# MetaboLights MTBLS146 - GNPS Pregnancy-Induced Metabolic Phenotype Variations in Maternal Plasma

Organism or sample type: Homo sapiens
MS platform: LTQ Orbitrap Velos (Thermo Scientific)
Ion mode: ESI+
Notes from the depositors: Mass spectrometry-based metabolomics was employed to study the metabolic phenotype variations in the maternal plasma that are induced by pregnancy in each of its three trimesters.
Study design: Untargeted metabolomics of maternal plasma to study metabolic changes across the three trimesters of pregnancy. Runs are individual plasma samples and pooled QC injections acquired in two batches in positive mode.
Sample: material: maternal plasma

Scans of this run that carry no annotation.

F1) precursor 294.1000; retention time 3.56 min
strong (>30%): 160.1200 161.0729
medium (5-30%): 132.0903 248.1273 247.1412 133.1121

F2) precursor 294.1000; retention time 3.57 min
strong (>30%): 160.0635 161.0222
medium (5-30%): 132.0650 248.1160 133.0686 247.0983

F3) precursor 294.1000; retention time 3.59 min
strong (>30%): 160.0562 161.0346
medium (5-30%): 132.0874 248.0926 247.0981 133.0829

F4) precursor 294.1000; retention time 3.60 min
strong (>30%): 160.0759 161.0901
medium (5-30%): 132.1105 248.1816 133.1068 247.1522

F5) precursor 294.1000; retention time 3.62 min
strong (>30%): 160.0701 161.0546
medium (5-30%): 132.0771 248.1696 247.1321 133.0963

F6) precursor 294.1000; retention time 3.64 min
strong (>30%): 160.0923 161.0826
medium (5-30%): 132.0953 248.1544 133.0878 247.1323

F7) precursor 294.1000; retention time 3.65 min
strong (>30%): 160.0904 161.0602
medium (5-30%): 132.0967 248.1519 133.0916 247.1636

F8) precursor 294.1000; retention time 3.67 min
strong (>30%): 160.0647 161.0577
medium (5-30%): 132.0882 248.1297 133.0993 247.1376

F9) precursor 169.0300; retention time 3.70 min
strong (>30%): 141.0378 152.0138
medium (5-30%): 126.0202
weak (<5%): 151.1407 141.9735

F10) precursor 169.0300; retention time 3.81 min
strong (>30%): 141.0187 151.9861
medium (5-30%): 125.9960 142.1015
weak (<5%): 151.1512

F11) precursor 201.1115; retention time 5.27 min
strong (>30%): 129.1009 183.1321
medium (5-30%): 111.1027 147.1000
weak (<5%): 153.1205 155.0948 165.1133

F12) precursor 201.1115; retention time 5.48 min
strong (>30%): 129.1004 183.1213 111.1045
medium (5-30%): 147.0487
weak (<5%): 101.1045 173.0827 165.1436 153.1069
